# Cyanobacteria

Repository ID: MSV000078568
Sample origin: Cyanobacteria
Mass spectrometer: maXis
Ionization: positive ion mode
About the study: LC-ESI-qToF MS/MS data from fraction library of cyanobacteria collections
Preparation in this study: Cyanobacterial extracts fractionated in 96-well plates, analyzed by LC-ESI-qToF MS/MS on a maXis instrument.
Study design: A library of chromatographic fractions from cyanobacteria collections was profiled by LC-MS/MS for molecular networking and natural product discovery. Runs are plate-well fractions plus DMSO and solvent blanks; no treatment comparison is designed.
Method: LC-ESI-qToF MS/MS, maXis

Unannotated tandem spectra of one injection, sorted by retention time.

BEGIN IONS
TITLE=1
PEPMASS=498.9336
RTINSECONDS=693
90.9793 75
156.9846 63
158.9628 205
170.0432 75
208.8079 82
226.9499 999
227.9544 118
243.2849 65
254.2842 65
265.9647 65
294.9382 72
362.9254 217
385.9671 71
388.8501 65
428.9393 75
435.3398 80
455.3030 115
456.3009 63
465.2545 74
481.3267 65
495.2636 72
495.3345 94
495.5681 341
496.3938 65
496.5704 208
497.2481 104
497.2943 69
497.3279 75
END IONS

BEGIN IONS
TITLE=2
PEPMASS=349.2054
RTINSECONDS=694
158.9608 464
193.1206 452
200.1676 488
329.1640 559
345.1034 535
347.1709 999
347.2532 583
END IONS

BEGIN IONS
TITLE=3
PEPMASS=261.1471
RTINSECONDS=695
59.0133 338
110.0354 315
111.9014 323
129.9829 346
155.8569 300
158.2013 369
182.9067 292
188.9786 300
196.9564 423
197.9744 300
219.0954 315
230.1523 284
231.9191 346
233.1422 407
233.9512 315
241.0332 400
252.8736 330
254.8494 376
256.1920 346
256.2855 300
257.2891 284
258.0999 999
258.2753 715
258.9742 346
259.0178 353
259.0739 392
259.1148 684
259.2822 292
END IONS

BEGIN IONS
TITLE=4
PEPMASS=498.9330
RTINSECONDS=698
50.9319 69
158.9633 183
159.9662 112
184.8868 104
226.1900 58
226.9498 999
227.9546 66
228.9527 58
231.0834 58
244.9736 95
256.2845 67
265.9681 71
286.3081 74
294.8474 59
294.9389 111
304.1782 75
320.8615 71
333.1046 63
362.9263 188
388.8587 77
426.0137 59
430.9134 55
456.3214 90
494.5510 87
495.3391 72
495.5656 162
496.3322 138
496.5719 152
END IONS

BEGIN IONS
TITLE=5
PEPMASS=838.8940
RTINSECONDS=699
116.0319 109
158.9637 224
197.9661 83
226.9498 999
270.9805 94
294.0074 83
294.9415 128
352.8034 92
354.9562 113
362.9190 128
388.8584 96
396.3829 87
430.9114 109
498.8995 318
553.3943 88
566.8860 329
634.2108 85
634.8730 295
702.7311 88
702.8612 499
707.6268 87
750.3964 85
770.8570 216
771.4885 96
813.8542 85
834.6129 115
834.8141 85
835.5609 130
END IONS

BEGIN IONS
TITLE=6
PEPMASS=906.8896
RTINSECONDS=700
85.9405 104
129.9816 107
158.9643 186
221.1774 102
226.9506 999
245.1014 104
279.1576 102
294.9333 202
314.0600 109
329.1642 107
362.9195 288
429.3272 102
430.9084 329
431.1147 104
431.9085 141
566.8957 186
575.2620 136
634.8746 531
661.2960 102
662.3082 100
697.5018 104
702.8568 261
702.9369 132
770.8494 125
839.5090 186
903.5690 193
903.6271 154
904.5578 118
END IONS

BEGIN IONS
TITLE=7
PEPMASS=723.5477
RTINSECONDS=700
137.1321 287
161.0454 231
203.0502 207
226.9533 367
243.0802 245
250.8871 212
295.0628 198
295.1859 193
301.1728 226
303.9041 193
311.2608 250
341.1441 269
364.2895 203
417.3779 217
469.2726 702
470.2869 325
495.2914 999
522.4487 292
523.0244 240
546.5145 203
591.4746 207
619.5405 212
655.0446 193
685.4314 664
686.4332 396
721.0087 203
721.4681 297
721.6235 245
END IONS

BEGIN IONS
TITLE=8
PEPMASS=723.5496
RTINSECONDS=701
222.9868 197
226.9497 757
237.2294 197
281.9395 201
285.2404 238
292.2356 206
330.2558 238
339.2465 201
362.9319 497
379.9384 259
420.8808 243
430.9112 243
469.2806 851
495.2921 761
496.2954 275
524.8483 201
537.8902 288
608.8599 206
657.3573 427
673.8898 317
685.4338 999
686.4388 650
687.4460 222
705.4831 214
719.8187 514
720.5247 222
721.3481 226
721.4919 432
END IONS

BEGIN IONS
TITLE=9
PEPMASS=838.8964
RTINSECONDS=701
158.9619 160
177.0886 68
184.8907 78
197.9719 75
200.9458 72
226.9510 999
227.9538 73
228.9609 80
252.8773 72
265.9586 111
294.9400 153
299.1902 66
355.2527 75
362.9294 152
400.1764 75
430.9145 361
431.9180 65
433.3743 92
476.9446 77
566.8901 276
592.8166 82
614.4636 66
634.8904 121
702.8737 303
746.5363 68
770.8606 95
771.4717 102
821.5551 66
END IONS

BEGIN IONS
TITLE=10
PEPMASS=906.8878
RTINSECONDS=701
158.9719 189
226.9496 999
227.9537 167
294.9344 169
362.9250 254
415.2827 111
430.9098 121
441.2823 104
451.8854 100
487.2138 117
498.9012 121
515.2496 119
522.6060 132
566.9018 143
575.2628 124
583.2268 100
587.0253 126
605.9042 102
634.8789 394
635.8741 165
702.8673 212
770.8451 384
771.8625 102
779.5211 106
839.4778 221
840.5007 119
903.5680 236
904.5721 206
END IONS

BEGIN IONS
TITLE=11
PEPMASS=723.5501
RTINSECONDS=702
97.0244 223
107.9660 223
158.9623 621
226.9500 538
291.2220 223
357.1649 252
379.9140 301
422.8887 364
430.9164 223
447.4121 223
447.9061 281
450.1865 243
469.2797 975
470.2689 510
489.2943 262
495.2917 999
495.3658 281
515.8806 252
522.8566 277
539.7015 228
619.4966 272
657.3636 262
685.4308 995
686.4359 490
687.4520 315
721.4601 427
721.5325 558
721.8251 228
END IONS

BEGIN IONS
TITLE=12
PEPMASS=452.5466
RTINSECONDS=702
135.0033 785
140.1177 999
187.0404 732
188.9807 696
190.9795 732
200.0919 678
204.8525 785
218.9191 660
259.0260 839
276.0630 714
286.1166 714
300.2934 839
319.2240 660
329.1466 749
385.1692 856
411.1642 892
419.3569 625
450.2824 482
450.3671 892
END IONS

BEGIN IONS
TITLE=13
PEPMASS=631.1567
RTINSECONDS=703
158.9619 454
173.0753 88
198.9590 71
226.9494 999
235.2106 111
247.0374 103
283.2823 101
294.9369 103
310.8834 77
362.9250 272
371.1641 85
420.8703 83
430.9136 378
493.0701 88
493.1143 77
498.9024 383
504.2030 88
510.5663 73
561.3594 94
566.8849 178
598.4028 86
598.8995 83
609.5599 85
627.3618 92
628.3726 107
628.8997 73
629.3557 77
629.4512 116
END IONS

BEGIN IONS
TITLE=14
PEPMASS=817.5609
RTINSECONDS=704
127.0355 59
158.9564 61
185.0457 58
204.0279 61
212.9767 70
243.9415 62
257.1052 59
299.0811 57
335.8798 67
354.2719 66
362.9272 95
412.9998 84
430.9077 69
495.2928 204
496.3029 62
498.9537 59
542.0175 82
583.8732 58
593.4828 59
729.3998 65
748.5721 57
749.5185 999
750.5290 551
751.5289 173
752.5418 101
815.0432 61
815.5181 353
815.6823 59
END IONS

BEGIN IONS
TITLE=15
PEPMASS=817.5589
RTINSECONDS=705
139.8778 33
185.0510 36
226.9489 116
261.0969 36
265.9542 34
281.0631 38
311.2611 52
494.9426 45
495.2928 293
496.2977 44
497.3008 39
515.8865 34
536.2775 37
546.1444 44
606.7834 34
624.8450 35
683.4258 37
745.5819 36
749.5195 999
749.6861 34
750.5232 490
751.5239 131
751.6249 38
752.5322 88
771.5023 51
772.4547 50
772.4979 59
815.5095 213
END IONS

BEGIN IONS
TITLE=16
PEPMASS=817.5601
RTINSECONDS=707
158.9606 21
226.9508 96
430.9153 25
495.2913 117
496.2880 53
542.9551 26
591.5117 28
749.5167 999
750.5180 419
751.5248 117
752.5031 25
753.9612 33
771.4915 50
772.5036 23
813.5905 24
814.5582 31
814.6432 26
815.0681 27
815.5098 170
815.6563 25
END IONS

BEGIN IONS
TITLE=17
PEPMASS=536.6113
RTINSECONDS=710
129.9838 318
226.9468 409
230.9277 427
256.2494 318
263.1323 381
265.9617 327
282.2744 345
284.2977 999
285.3053 381
303.8902 381
362.9198 481
369.1685 327
399.1813 409
445.2711 409
469.0403 345
469.3377 536
476.2967 345
494.5284 409
495.8487 336
510.2940 318
512.0129 472
531.3917 327
533.8353 327
534.3416 381
534.4404 363
534.5568 463
534.6376 445
534.8336 391
END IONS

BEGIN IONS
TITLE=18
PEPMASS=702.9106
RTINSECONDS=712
129.9836 70
158.9603 460
219.0656 102
226.9508 717
227.9556 83
238.2446 76
257.0685 91
294.9341 87
305.1365 76
362.9288 228
363.9184 232
386.1699 70
402.9432 70
405.4080 74
430.9106 999
449.3324 82
566.8891 167
568.8795 80
569.3364 74
663.0242 82
669.8732 87
678.4723 91
698.9847 135
699.3779 76
699.4868 163
699.9884 102
700.9370 96
701.3980 102
END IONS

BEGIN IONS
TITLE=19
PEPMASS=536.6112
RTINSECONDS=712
132.9847 500
157.0816 411
219.9621 455
226.9513 488
238.1432 688
254.2904 477
255.0906 455
257.2696 422
265.9593 999
266.2890 411
282.3174 433
284.2927 777
285.2868 788
299.0207 444
312.3264 688
316.7917 500
318.7889 544
354.3783 433
362.9235 488
363.7879 411
371.1688 455
420.7832 444
441.2937 433
453.7816 621
469.9235 455
471.2792 500
533.3720 510
534.5739 433
END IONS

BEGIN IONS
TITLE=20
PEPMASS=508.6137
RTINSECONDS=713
123.0884 494
212.2293 425
226.9458 414
240.2638 448
242.2774 999
243.1135 505
243.9397 459
268.2964 505
284.8509 678
300.1157 448
301.0831 482
306.8874 448
413.1827 528
419.9094 471
420.8806 414
437.2303 425
438.2324 712
439.1381 356
439.2426 402
441.3019 436
441.3380 471
448.8510 402
465.2447 471
465.5281 448
505.8243 436
506.5492 414
END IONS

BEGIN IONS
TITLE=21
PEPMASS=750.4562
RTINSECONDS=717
227.0655 37
363.1140 20
431.1336 29
693.7028 22
694.7076 25
709.7435 999
710.7468 594
711.7445 556
712.7441 264
713.7532 52
747.2232 24
END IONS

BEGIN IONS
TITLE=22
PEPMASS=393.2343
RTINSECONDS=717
159.0456 999
227.0648 327
229.1478 442
250.2969 371
352.9801 309
354.2979 336
391.3951 424
391.4485 345
END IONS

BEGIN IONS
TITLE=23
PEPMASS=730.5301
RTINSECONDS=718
205.1652 91
227.0669 202
249.2712 111
266.1010 98
267.1054 96
295.2993 100
390.0487 96
431.1454 289
432.1378 89
499.1552 169
567.1768 156
615.6516 91
661.1464 169
664.8320 154
665.7516 337
666.2477 100
666.7526 126
685.7863 274
686.0027 124
686.7864 365
696.3290 91
698.8161 100
708.3528 96
726.8580 93
727.8663 723
728.3824 999
728.6141 98
728.8654 541
END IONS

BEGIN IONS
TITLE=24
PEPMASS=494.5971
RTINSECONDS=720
113.0545 128
159.0422 187
215.2315 119
227.0650 999
230.2275 105
233.1973 128
244.0679 116
361.3884 167
363.9703 233
371.0114 102
414.2006 108
415.1857 133
431.1260 125
455.5592 284
463.5097 111
472.0479 131
END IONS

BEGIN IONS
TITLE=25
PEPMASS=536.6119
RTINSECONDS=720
130.0490 779
159.0441 395
189.0933 546
227.0639 987
244.0617 523
248.9156 441
252.2814 418
266.1013 999
277.9431 465
337.7853 430
402.1907 453
434.4742 407
442.9680 465
450.4915 488
454.0128 314
459.1691 500
472.0220 430
482.7832 453
490.0718 581
499.2708 372
503.5789 500
533.5832 488
533.7341 441
533.8092 383
534.1075 453
534.5815 500
534.8323 279
536.6060 441
END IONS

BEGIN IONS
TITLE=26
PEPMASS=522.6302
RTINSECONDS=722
184.9785 446
227.0659 699
321.0298 806
353.7312 333
355.0654 286
385.3752 546
389.0417 732
390.0463 286
406.0120 313
436.6990 326
444.0408 300
453.1908 326
453.3645 320
453.5299 313
456.5408 313
480.7591 366
491.0537 346
499.1208 380
506.0608 293
514.3404 293
518.0799 293
520.0872 633
520.8144 706
520.8472 999
END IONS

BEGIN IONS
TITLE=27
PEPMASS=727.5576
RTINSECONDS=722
119.1447 361
120.1402 156
181.1302 123
199.2088 159
217.0410 126
227.0616 220
266.1034 153
321.0309 120
363.1006 138
389.0392 147
425.4422 120
432.2978 162
489.6834 129
505.0447 162
593.2825 123
617.2165 132
661.3030 129
661.9124 123
663.1781 159
681.8460 182
683.6250 138
685.7773 999
686.7899 409
687.7885 197
698.8339 170
724.6943 138
725.8068 214
725.9114 212
END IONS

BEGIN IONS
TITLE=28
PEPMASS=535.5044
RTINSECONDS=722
131.9960 560
198.9644 472
215.9035 461
227.0652 725
266.0936 999
266.1326 483
267.1118 494
274.9142 428
305.3305 637
314.8870 439
318.9507 494
397.1079 637
402.1303 428
413.4139 417
425.0188 571
454.0048 505
455.0150 439
466.0242 483
467.5640 604
475.0496 450
492.8074 417
493.7758 538
501.5076 483
520.8221 626
532.6229 549
533.1345 483
533.6282 736
533.7383 461
END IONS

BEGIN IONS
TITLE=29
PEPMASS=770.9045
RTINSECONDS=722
113.1200 98
147.1899 91
159.0448 409
227.0655 999
228.0641 85
295.0897 80
337.0974 84
347.3353 84
363.1055 305
364.1104 128
417.2250 191
431.1326 429
433.4783 87
470.1563 84
473.3117 171
474.3354 93
489.6878 84
499.1561 559
500.1551 178
503.1674 91
509.5735 126
567.1856 189
635.2065 212
683.3231 80
703.8087 149
705.8273 143
767.9407 132
768.4674 93
END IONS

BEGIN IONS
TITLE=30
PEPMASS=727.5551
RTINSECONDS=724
78.0939 191
119.1434 150
219.0392 215
295.0832 140
311.3751 157
317.2622 136
385.2256 130
407.0400 188
431.1317 174
489.5429 153
525.1368 130
548.6845 174
580.8864 133
591.1078 157
611.8871 188
657.6856 232
665.7642 204
666.7620 136
681.8205 263
683.4279 160
685.7828 999
686.7886 286
688.7974 184
690.2993 150
693.3782 160
720.3444 133
725.5205 140
725.7828 160
END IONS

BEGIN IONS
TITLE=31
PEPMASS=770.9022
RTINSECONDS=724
159.0383 126
175.2179 67
227.0656 999
266.1004 143
318.3730 68
363.1101 301
364.1146 54
380.4462 58
402.1307 61
403.2493 54
425.3476 62
431.1306 104
456.5157 54
473.3274 64
499.1522 346
529.6401 97
532.7418 68
565.1982 62
567.1802 143
604.8065 71
605.4804 56
635.1969 256
635.3565 65
637.2066 68
645.2603 64
684.7869 58
703.2346 125
724.5717 71
END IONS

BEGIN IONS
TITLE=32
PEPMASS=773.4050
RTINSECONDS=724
159.0435 196
201.0526 68
227.0654 999
228.0787 68
235.2423 73
295.0934 76
339.2174 71
363.1074 116
371.4333 70
380.3685 71
419.4517 71
431.1301 488
469.5209 77
473.3150 153
474.3279 94
497.5584 77
499.1547 323
510.6216 71
541.1978 73
549.3734 73
567.1775 219
568.2076 74
635.2046 261
703.2075 86
743.8724 82
769.8429 144
770.9916 82
771.8768 332
END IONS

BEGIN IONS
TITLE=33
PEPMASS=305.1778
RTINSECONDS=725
130.0750 981
153.0807 890
229.1773 727
247.2566 909
263.2824 763
303.2539 800
303.2820 563
303.3159 981
303.3510 999
END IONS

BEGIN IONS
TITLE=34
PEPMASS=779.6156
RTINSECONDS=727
227.0094 327
244.0022 264
252.9380 251
285.3105 264
363.0172 427
371.2844 283
376.1638 308
463.4552 289
473.0302 251
497.4263 999
498.4384 590
500.0389 283
500.4306 270
505.4572 289
521.3236 258
523.4536 396
524.0404 276
524.4669 389
537.5090 258
572.7687 264
596.5683 276
637.6594 308
646.1015 320
648.5679 289
687.1398 364
695.5348 251
711.6490 270
741.6693 283
END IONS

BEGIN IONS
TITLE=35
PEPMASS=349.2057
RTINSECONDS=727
137.0945 749
175.0255 565
211.2554 500
223.1561 486
283.1594 565
334.1489 513
347.1465 565
347.2716 723
347.3333 999
347.3876 473
END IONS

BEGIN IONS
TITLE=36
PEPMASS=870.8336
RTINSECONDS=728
129.9792 79
158.9615 196
189.1664 83
226.8429 96
226.9505 999
265.9627 77
292.9621 72
294.9429 79
301.1034 70
362.9191 165
401.9415 79
430.9104 163
434.4142 74
469.9326 113
495.8661 89
498.8979 107
564.5505 72
566.8896 180
600.8676 74
634.8900 122
669.1890 76
738.5164 88
785.5384 77
797.5799 72
802.6858 93
830.2859 89
832.2967 101
867.5871 146
END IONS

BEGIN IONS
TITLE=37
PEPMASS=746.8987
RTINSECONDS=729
693.3471 41
709.3793 999
710.3824 315
711.3759 207
END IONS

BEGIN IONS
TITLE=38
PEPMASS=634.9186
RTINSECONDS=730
158.9626 307
213.1793 82
226.9487 999
240.1228 98
252.8868 96
283.2654 92
292.9676 113
303.7378 84
305.1581 79
362.9240 715
363.9205 190
364.9249 88
430.9106 986
431.9201 144
437.2943 79
467.2320 82
498.9037 94
536.5808 82
566.8970 102
568.9341 90
569.3127 130
575.4852 88
598.8894 107
599.8591 94
631.6224 125
632.4580 115
632.5531 84
634.9280 92
END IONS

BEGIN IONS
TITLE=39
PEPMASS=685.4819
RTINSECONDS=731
683.4327 999
END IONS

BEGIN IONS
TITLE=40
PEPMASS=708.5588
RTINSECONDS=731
383.1377 33
439.2019 216
440.2058 110
495.2650 999
496.2681 382
497.2754 34
498.2775 31
551.3281 468
552.3310 172
553.3281 28
607.3897 172
608.3928 98
609.4009 58
610.4075 21
663.4551 605
664.4582 245
665.4587 101
666.4584 21
704.4216 28
705.4257 44
705.5038 33
706.4237 23
END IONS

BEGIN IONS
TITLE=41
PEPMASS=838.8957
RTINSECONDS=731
151.9904 72
158.1116 58
158.9599 246
173.0797 320
174.0769 80
178.1419 58
226.9521 999
227.9557 78
265.9913 63
302.1896 60
362.9224 283
382.3129 56
430.9108 232
441.2911 59
448.8828 64
498.9106 126
510.8302 72
564.9398 60
566.8864 336
566.9948 56
567.9016 67
584.5740 71
634.8808 165
685.4379 76
686.4455 58
702.8535 234
771.4766 71
810.5204 71
END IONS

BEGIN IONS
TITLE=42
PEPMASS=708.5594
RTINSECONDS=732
439.1997 83
440.2039 30
495.2653 392
496.2676 116
497.2705 37
551.3272 190
552.3293 65
553.3336 29
607.3913 92
608.3923 57
663.4547 999
664.4583 436
665.4587 129
705.4319 20
END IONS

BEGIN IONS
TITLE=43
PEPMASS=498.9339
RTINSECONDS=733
133.0837 108
156.9797 65
158.9615 249
171.1116 56
187.0974 75
226.9493 999
227.9531 84
228.9584 55
229.9623 55
232.8932 68
294.9443 58
318.2181 62
319.1383 78
333.1628 58
334.1335 70
362.9251 205
430.9093 50
463.2737 62
495.5627 195
495.6051 81
495.8452 75
496.2779 68
496.3365 58
496.4725 61
496.5594 117
496.8011 71
497.2370 96
497.3304 58
END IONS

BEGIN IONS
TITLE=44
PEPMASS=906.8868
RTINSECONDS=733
158.9622 137
200.9485 97
226.9480 999
226.9774 109
241.1691 165
245.0981 246
245.1419 97
246.1140 105
249.1563 151
294.9384 264
362.9274 264
409.2691 95
430.9225 316
498.9037 214
537.2496 141
538.2574 459
566.3306 99
566.8849 101
581.2803 127
584.2651 95
634.8732 302
636.8805 113
685.4367 119
702.8607 137
770.8534 248
839.5042 173
840.4851 97
903.5678 306
END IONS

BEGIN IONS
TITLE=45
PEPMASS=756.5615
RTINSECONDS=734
94.0617 150
226.9485 353
234.0123 61
295.1483 78
362.9218 181
439.2107 74
473.1572 60
556.8973 58
574.4016 65
616.9028 61
619.5058 64
685.4371 947
686.4368 740
687.4419 225
688.4399 93
694.5612 73
695.3542 84
696.3569 148
703.4252 64
711.3802 999
711.7769 61
712.3812 666
713.3851 267
714.3878 68
718.7179 64
752.3942 71
753.4548 105
754.4238 99
END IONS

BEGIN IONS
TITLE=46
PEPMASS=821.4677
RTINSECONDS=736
146.0937 74
158.9632 85
160.1076 82
161.1027 101
162.0805 65
162.1261 186
163.1132 67
164.1408 82
174.0955 79
226.9515 214
287.0098 59
400.8064 67
430.9161 103
488.3224 62
543.3564 62
548.9193 59
548.9706 65
605.9150 62
614.9088 85
621.3990 74
650.4493 59
685.4328 999
686.4404 452
687.4471 158
688.4603 168
755.6523 68
785.5355 65
819.5864 95
END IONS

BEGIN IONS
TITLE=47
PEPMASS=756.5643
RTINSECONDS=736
94.0636 325
158.9608 79
204.1128 67
214.1572 82
226.9502 208
237.0551 70
237.1440 74
283.2558 68
355.8914 83
422.3093 83
489.1804 67
512.1675 67
571.3351 73
588.9327 83
621.4150 135
656.3122 77
663.4550 118
685.4357 999
686.4384 796
687.4523 140
688.4445 79
711.3800 480
712.3846 767
713.3867 354
714.3855 115
727.5345 71
753.4289 118
754.4221 90
END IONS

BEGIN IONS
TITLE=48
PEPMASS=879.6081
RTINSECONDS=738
158.9633 82
170.8439 108
200.9545 120
215.0979 142
215.1257 79
217.1032 999
218.1085 204
226.9502 315
242.9280 72
265.9632 115
271.0826 70
323.2373 89
337.1423 77
362.9236 99
404.9169 82
472.9764 103
498.8931 74
541.4465 72
541.7917 70
548.8678 97
566.8732 74
578.4070 94
676.8761 82
685.4386 137
716.3575 77
812.8399 74
815.5053 86
877.8853 87
END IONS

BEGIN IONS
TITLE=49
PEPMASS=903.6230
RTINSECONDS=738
158.9603 381
226.9493 802
227.9532 179
241.1759 169
245.0977 451
294.9384 256
362.9281 458
430.9127 754
498.9026 327
537.2487 284
538.2551 418
539.2571 465
565.2501 303
566.8766 414
606.2480 143
624.2518 183
625.2644 341
634.8723 938
635.8787 233
702.8651 999
770.8550 895
771.8581 179
838.8357 273
887.5571 157
900.7040 139
901.5712 165
901.6468 141
901.7133 160
END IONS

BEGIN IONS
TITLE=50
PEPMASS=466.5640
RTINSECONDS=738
90.9754 859
129.9882 271
149.0184 401
183.9469 374
186.0883 392
226.9557 841
242.2802 439
254.2839 420
265.9617 999
310.9000 383
329.1419 364
333.8600 346
362.9268 374
420.4200 420
429.8874 346
441.2227 336
463.2986 579
463.7780 401
464.2658 401
464.3076 682
464.3658 364
464.5124 317
END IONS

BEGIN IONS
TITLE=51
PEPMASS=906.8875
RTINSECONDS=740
159.0017 238
185.1135 91
227.0054 999
229.0161 88
245.1623 127
363.0080 265
421.3347 85
431.0130 172
439.2573 88
521.3833 151
537.3762 156
538.3901 184
539.3867 106
547.3732 101
565.3812 272
566.3866 184
567.0226 132
609.3812 135
625.4139 249
626.4214 168
635.0338 150
703.0305 234
771.0346 158
839.0419 101
840.6938 90
885.7684 133
903.7750 278
904.7727 483
END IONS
